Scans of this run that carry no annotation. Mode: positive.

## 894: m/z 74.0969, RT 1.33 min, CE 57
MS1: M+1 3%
74.097;999 / 57.070;16 / 56.050;14 / 57.034;5

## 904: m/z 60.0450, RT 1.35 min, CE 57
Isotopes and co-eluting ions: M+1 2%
60.045;999 / 60.081;33 / 60.067;7

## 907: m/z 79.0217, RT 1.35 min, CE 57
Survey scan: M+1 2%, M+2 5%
79.022;999 / 63.998;993 / 61.011;229 / 62.019;68 / 62.990;37

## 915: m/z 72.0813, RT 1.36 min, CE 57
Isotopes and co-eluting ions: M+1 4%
55.055;999 / 72.081;799 / 57.058;443 / 56.050;106 / 53.039;53

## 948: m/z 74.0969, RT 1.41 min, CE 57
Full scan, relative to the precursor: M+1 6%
74.097;999 / 58.066;21 / 56.050;18 / 57.070;17 / 59.074;8 / 57.034;6

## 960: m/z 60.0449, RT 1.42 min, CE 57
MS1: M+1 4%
60.045;999 / 60.081;27

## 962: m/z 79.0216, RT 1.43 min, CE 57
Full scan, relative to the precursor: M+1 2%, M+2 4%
63.998;999 / 79.022;961 / 61.011;236 / 62.019;74 / 62.990;41

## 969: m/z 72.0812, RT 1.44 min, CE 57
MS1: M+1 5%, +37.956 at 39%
55.055;999 / 72.081;749 / 57.058;419 / 56.050;94 / 53.039;41

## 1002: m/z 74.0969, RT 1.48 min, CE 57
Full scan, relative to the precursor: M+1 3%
74.097;999 / 58.066;107 / 59.074;63 / 57.070;16 / 56.050;13 / 57.034;5

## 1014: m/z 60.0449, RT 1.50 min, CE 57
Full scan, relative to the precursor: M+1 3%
60.045;999 / 60.081;31

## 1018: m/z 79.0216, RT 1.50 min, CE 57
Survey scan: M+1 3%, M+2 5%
63.998;999 / 79.022;950 / 61.011;236 / 62.019;73 / 62.991;35

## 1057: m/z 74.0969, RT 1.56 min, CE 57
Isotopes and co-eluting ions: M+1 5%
74.097;999 / 59.074;21 / 58.066;17 / 57.070;16 / 56.050;14

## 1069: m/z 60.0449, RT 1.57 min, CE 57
60.045;999 / 60.081;21

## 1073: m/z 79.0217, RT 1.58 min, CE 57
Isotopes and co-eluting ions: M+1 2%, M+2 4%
63.998;999 / 79.022;958 / 61.011;235 / 62.019;77 / 62.991;39

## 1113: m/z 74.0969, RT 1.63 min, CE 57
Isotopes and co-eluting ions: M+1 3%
74.097;999 / 57.070;46 / 56.050;13 / 57.034;8 / 58.066;6

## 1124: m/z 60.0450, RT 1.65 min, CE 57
60.045;999 / 60.081;24

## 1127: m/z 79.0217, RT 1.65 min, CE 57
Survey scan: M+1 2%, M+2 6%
63.998;999 / 79.022;972 / 61.011;248 / 62.019;71 / 62.991;40

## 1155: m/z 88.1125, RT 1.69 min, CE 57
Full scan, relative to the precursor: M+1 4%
88.113;999 / 70.066;100 / 60.081;38 / 72.876;20

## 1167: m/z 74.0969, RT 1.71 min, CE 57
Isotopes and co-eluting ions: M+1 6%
74.097;999 / 57.070;180 / 56.050;14 / 54.937;6

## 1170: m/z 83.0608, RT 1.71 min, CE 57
83.061;999 / 56.050;111 / 55.055;14

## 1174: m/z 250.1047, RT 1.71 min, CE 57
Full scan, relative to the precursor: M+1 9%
114.066;999 / 207.992;32 / 86.072;24

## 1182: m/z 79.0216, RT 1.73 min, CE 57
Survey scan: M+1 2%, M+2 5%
63.998;999 / 79.022;958 / 61.011;242 / 62.019;75 / 62.990;42

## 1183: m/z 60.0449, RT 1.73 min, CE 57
60.045;999 / 60.081;368

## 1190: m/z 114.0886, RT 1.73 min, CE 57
86.072;999 / 72.045;155 / 104.082;139

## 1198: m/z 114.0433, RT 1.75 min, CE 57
86.072;999 / 72.045;247 / 104.082;115 / 56.936;58

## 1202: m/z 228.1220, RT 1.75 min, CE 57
114.066;999 / 115.070;752 / 86.072;25

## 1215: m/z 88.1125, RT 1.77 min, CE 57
88.112;999 / 70.066;61 / 57.045;49 / 60.081;36 / 86.007;21

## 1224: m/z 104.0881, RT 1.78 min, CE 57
60.081;999 / 58.066;189 / 59.073;40

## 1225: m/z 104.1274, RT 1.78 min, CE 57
60.081;999 / 58.066;205 / 59.074;46

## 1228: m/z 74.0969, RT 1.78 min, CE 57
74.097;999 / 56.050;21 / 57.070;19 / 57.034;6

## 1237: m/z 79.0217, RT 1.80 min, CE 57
63.998;999 / 79.022;943 / 61.011;221 / 62.019;70 / 62.990;42

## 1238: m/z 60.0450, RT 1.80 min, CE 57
60.045;999 / 60.081;254 / 60.064;138

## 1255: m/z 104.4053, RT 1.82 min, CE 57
60.081;999 / 58.066;225 / 59.074;43

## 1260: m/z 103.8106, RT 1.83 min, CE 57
60.081;999 / 58.066;208 / 59.073;35

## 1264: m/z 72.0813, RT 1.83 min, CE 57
72.081;999 / 55.055;147 / 57.058;58 / 56.050;14 / 53.039;8

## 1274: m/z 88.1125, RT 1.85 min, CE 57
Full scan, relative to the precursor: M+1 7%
88.112;999 / 71.061;57 / 70.066;45 / 58.066;23 / 51.017;19 / 60.081;19 / 54.010;15

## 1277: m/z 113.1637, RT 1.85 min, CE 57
113.164;999 / 69.138;379 / 66.116;61 / 68.130;18 / 96.045;9

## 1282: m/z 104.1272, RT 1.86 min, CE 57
60.081;999 / 58.066;217 / 59.074;28

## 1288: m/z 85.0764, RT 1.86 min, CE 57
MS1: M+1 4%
85.076;999 / 68.050;119

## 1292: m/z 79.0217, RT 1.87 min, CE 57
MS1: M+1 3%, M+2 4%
63.998;999 / 79.022;967 / 61.011;225 / 62.019;72 / 62.991;41

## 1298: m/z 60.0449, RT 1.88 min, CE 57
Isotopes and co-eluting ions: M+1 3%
60.045;999 / 60.064;376 / 60.058;133 / 60.081;51

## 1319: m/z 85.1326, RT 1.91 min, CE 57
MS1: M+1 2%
66.116;999 / 68.130;958 / 85.133;398

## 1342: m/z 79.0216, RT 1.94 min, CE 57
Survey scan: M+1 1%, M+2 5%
63.998;999 / 79.022;945 / 61.011;233 / 62.019;79 / 62.990;41

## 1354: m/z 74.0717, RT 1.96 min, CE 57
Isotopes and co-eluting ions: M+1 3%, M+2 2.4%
57.045;999 / 74.072;349

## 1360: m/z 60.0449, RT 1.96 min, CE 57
60.045;999 / 60.064;705 / 60.058;213

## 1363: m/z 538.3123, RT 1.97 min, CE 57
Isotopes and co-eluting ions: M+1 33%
310.202;999 / 70.066;626 / 75.963;297 / 103.089;241

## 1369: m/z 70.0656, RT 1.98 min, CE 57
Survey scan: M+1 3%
70.066;999 / 68.050;23

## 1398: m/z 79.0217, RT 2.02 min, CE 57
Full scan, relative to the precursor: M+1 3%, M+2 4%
63.998;999 / 79.022;934 / 61.011;223 / 62.019;70 / 62.991;39

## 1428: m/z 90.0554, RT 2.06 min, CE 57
72.081;999 / 90.056;273 / 67.545;199 / 88.132;174 / 50.459;173

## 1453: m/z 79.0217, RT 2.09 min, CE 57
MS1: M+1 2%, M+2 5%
79.022;999 / 63.998;994 / 61.011;235 / 62.019;65 / 62.990;37

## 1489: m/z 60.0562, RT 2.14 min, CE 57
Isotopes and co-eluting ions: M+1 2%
60.056;999

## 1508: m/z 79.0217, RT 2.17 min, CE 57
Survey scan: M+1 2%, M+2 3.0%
63.998;999 / 79.022;908 / 61.011;226 / 62.019;78 / 62.990;36

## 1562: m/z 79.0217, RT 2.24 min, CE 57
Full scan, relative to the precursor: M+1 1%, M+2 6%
63.998;999 / 79.022;983 / 61.011;229 / 62.019;72 / 62.990;37

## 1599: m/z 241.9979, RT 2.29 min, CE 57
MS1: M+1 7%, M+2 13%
241.998;999 / 84.081;19 / 99.056;19 / 183.113;15 / 71.061;11 / 155.082;10 / 85.040;8 / 233.259;8 / 155.118;7 / 138.094;7

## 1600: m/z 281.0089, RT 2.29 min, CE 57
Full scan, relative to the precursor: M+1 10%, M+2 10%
281.009;999 / 145.046;6 / 166.064;6

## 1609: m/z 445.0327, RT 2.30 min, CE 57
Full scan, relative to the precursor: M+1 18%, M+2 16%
241.998;999

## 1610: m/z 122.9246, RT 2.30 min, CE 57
80.050;999 / 96.044;747 / 61.995;450 / 104.913;434 / 76.949;433 / 110.934;409

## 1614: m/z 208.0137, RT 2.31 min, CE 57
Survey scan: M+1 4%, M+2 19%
208.014;999 / 121.084;48 / 94.726;22 / 118.726;22 / 59.908;21 / 53.733;20 / 67.587;20 / 114.731;19 / 51.408;19 / 118.449;19

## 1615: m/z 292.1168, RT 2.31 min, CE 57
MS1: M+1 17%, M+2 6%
208.014;999 / 292.117;654 / 122.924;23

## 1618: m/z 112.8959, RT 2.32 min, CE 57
112.896;999 / 75.890;87 / 85.076;74

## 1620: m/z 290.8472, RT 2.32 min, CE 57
122.925;999 / 206.886;129

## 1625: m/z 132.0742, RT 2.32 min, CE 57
86.097;999

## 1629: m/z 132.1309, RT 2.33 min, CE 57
86.097;999

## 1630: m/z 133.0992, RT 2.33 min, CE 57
87.100;999 / 86.097;185

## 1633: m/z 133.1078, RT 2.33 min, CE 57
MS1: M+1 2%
87.100;999 / 86.097;222

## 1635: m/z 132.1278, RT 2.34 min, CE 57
86.097;999

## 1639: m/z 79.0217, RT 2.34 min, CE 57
63.998;999 / 79.022;915 / 61.011;232 / 62.019;77 / 62.991;37

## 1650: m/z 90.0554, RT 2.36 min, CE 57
72.081;999 / 90.055;839 / 51.743;449 / 79.179;411 / 55.547;391 / 61.165;356

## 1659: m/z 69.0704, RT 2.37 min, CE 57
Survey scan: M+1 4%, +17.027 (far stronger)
69.071;999 / 53.003;450 / 67.055;259 / 53.039;230

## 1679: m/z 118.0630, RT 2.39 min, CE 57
58.066;999 / 59.074;519 / 118.066;20

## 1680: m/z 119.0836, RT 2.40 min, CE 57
59.069;999 / 58.066;697 / 60.077;570 / 59.073;378

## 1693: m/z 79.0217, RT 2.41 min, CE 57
63.998;999 / 79.022;932 / 61.011;242 / 62.019;73 / 62.991;40

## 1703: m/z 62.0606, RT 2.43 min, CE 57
62.061;999 / 58.962;28 / 59.251;28

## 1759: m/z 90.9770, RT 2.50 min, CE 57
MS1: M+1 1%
88.312;999 / 53.024;750 / 54.256;698

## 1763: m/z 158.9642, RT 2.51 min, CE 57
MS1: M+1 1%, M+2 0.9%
90.977;999 / 72.081;28

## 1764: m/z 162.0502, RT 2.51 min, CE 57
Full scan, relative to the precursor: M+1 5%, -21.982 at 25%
162.050;999 / 103.039;22 / 60.081;13 / 148.992;11 / 131.988;10

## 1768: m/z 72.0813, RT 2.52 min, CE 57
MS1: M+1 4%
55.055;999 / 72.081;638 / 57.058;455 / 56.050;110 / 53.039;48

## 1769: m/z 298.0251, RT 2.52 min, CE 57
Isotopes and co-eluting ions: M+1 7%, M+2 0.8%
162.050;999 / 230.037;20

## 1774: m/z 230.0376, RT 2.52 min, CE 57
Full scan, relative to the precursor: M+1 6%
162.050;999

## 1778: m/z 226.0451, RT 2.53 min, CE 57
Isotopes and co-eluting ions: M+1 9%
226.045;999 / 90.977;13 / 117.988;10 / 70.066;7 / 110.072;5 / 81.045;5

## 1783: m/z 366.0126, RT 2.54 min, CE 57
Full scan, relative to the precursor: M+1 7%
162.050;999 / 298.025;114 / 230.037;48

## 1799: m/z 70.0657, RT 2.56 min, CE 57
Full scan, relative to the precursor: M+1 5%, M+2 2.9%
70.066;999 / 68.050;23

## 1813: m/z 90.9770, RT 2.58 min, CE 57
65.040;999 / 60.039;807

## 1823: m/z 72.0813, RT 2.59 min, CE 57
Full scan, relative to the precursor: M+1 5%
55.055;999 / 72.081;661 / 57.058;458 / 56.050;103 / 53.039;47

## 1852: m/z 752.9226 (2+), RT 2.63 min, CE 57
852.482;999 / 215.139;513 / 653.361;346 / 226.119;195 / 635.351;187 / 853.486;180 / 453.245;148 / 636.338;132 / 340.162;131 / 115.087;118

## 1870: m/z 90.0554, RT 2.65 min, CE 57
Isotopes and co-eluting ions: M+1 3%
90.055;999 / 72.045;75 / 58.481;57 / 50.775;55 / 64.147;51 / 56.610;48

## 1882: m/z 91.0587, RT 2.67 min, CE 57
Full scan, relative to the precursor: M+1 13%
91.060;999 / 57.320;198 / 71.425;189 / 52.820;178

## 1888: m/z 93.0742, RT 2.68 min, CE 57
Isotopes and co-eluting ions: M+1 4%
93.074;999 / 69.801;208 / 56.831;168 / 60.906;166 / 80.006;164 / 65.840;147

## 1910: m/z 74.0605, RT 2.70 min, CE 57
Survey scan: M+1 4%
56.050;999 / 74.061;789 / 57.034;420

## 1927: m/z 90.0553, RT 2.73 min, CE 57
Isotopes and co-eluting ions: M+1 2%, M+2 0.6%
90.055;999 / 64.368;255

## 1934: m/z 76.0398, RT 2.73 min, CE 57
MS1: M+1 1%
76.040;999 / 60.395;47

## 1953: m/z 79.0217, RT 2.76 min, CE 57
63.998;999 / 79.022;962 / 61.011;233 / 62.019;69 / 62.990;37

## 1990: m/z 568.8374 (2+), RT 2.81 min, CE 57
230.114;999 / 907.562;471 / 84.081;284 / 226.119;258 / 84.045;189 / 115.087;145 / 86.097;143 / 129.102;132 / 213.087;109 / 680.398;106

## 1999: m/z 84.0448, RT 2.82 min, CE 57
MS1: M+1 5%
84.045;999 / 56.050;561

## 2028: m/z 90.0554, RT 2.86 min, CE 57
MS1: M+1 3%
72.081;999 / 90.055;703 / 53.952;163

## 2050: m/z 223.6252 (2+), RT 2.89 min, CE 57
70.066;999 / 84.081;604 / 104.053;490 / 56.050;489 / 61.011;475 / 244.166;233 / 129.102;201 / 74.061;188 / 147.113;153 / 199.624;150

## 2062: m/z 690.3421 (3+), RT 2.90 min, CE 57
428.214;999 / 821.906;880 / 821.406;748 / 747.871;539 / 822.406;476 / 748.371;414 / 269.107;350 / 323.171;319 / 235.119;282 / 331.161;249

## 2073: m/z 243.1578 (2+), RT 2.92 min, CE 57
86.097;999 / 70.066;685 / 84.081;290 / 355.198;161 / 69.070;132 / 84.045;131 / 83.061;111 / 131.118;91 / 354.214;90 / 129.102;89

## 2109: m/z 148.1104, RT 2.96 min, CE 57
85.085;999 / 84.081;277 / 131.090;243 / 57.053;46 / 56.050;43 / 68.058;23

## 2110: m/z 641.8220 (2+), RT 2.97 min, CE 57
314.171;999 / 110.072;976 / 641.821;856 / 969.472;633 / 269.107;346 / 217.119;319 / 235.119;173 / 533.768;155 / 397.165;150 / 93.045;143

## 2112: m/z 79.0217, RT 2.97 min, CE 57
63.998;999 / 79.022;957 / 61.011;234 / 62.019;65 / 62.990;35

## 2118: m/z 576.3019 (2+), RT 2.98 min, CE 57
110.072;999 / 314.171;551 / 576.301;476 / 838.432;339 / 84.045;212 / 217.119;208 / 83.061;201 / 235.119;166 / 155.093;153 / 266.125;148

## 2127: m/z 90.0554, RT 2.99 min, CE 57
90.055;999 / 72.081;909 / 83.987;280 / 58.062;242 / 65.062;228

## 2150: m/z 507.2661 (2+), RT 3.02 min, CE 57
507.266;999 / 110.072;600 / 84.081;351 / 83.061;132 / 244.166;114 / 129.102;112 / 93.045;79 / 266.161;48 / 770.366;47 / 748.370;44

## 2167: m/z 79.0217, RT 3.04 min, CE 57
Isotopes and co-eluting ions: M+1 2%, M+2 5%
63.998;999 / 79.022;939 / 61.011;238 / 62.019;69 / 62.990;37

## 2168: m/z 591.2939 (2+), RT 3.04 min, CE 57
591.293;999 / 110.072;636 / 84.081;311 / 332.145;279 / 850.441;210 / 223.155;145 / 83.061;141 / 178.134;122 / 84.045;119 / 129.102;105

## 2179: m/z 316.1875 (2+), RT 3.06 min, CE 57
110.072;999 / 70.066;321 / 156.077;249 / 84.081;245 / 83.061;223 / 316.188;190 / 93.045;151 / 129.102;130 / 56.050;93 / 494.309;81

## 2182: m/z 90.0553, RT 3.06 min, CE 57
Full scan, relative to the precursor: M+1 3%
72.081;999 / 90.055;855

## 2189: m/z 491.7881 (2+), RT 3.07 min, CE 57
491.788;999 / 100.076;321 / 84.081;234 / 110.072;210 / 86.097;113 / 425.761;112 / 70.066;106 / 483.276;90 / 197.128;65 / 83.061;63

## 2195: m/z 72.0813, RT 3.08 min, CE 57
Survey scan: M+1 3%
55.055;999 / 72.081;729 / 57.058;407 / 56.050;103 / 53.039;49

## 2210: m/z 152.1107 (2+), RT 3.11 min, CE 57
84.081;999 / 70.066;908 / 175.119;233 / 60.056;133 / 56.050;120 / 129.020;111 / 112.087;91 / 67.055;80 / 116.071;66 / 101.026;48

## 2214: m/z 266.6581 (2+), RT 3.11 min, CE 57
84.081;999 / 258.145;227 / 84.045;139 / 266.658;115 / 56.050;101 / 129.103;95 / 70.066;74 / 130.086;54 / 387.188;52 / 240.134;49

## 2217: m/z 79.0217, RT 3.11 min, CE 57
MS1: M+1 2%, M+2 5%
63.998;999 / 79.022;969 / 61.011;226 / 62.019;70 / 62.990;40

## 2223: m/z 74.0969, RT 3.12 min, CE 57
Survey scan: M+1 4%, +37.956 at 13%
74.097;999 / 56.050;202 / 57.034;63 / 57.071;56 / 69.669;23 / 54.457;21 / 65.792;20

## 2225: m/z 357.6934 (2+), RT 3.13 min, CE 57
70.066;999 / 110.072;699 / 357.692;413 / 286.164;370 / 84.081;220 / 211.119;204 / 116.071;200 / 309.167;167 / 300.161;142 / 83.061;103

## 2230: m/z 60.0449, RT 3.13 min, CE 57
60.045;999 / 60.081;58

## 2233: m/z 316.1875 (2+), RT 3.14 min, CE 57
110.071;999 / 84.081;334 / 70.066;322 / 156.077;203 / 83.061;183 / 316.187;141 / 93.045;120 / 129.102;116 / 56.050;86 / 494.310;64

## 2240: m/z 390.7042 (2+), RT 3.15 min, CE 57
70.066;999 / 110.072;905 / 390.704;682 / 156.077;261 / 253.129;245 / 84.081;224 / 528.280;205 / 83.061;172 / 235.117;164 / 112.087;118

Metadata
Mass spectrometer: Thermo Q Exactive HF hybrid Orbitrap
Material: bacterial growth medium
Run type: medium control
Dose: 20 µM
Treatment: Nadolol
Medium: Brain Heart Infusion
Dataset: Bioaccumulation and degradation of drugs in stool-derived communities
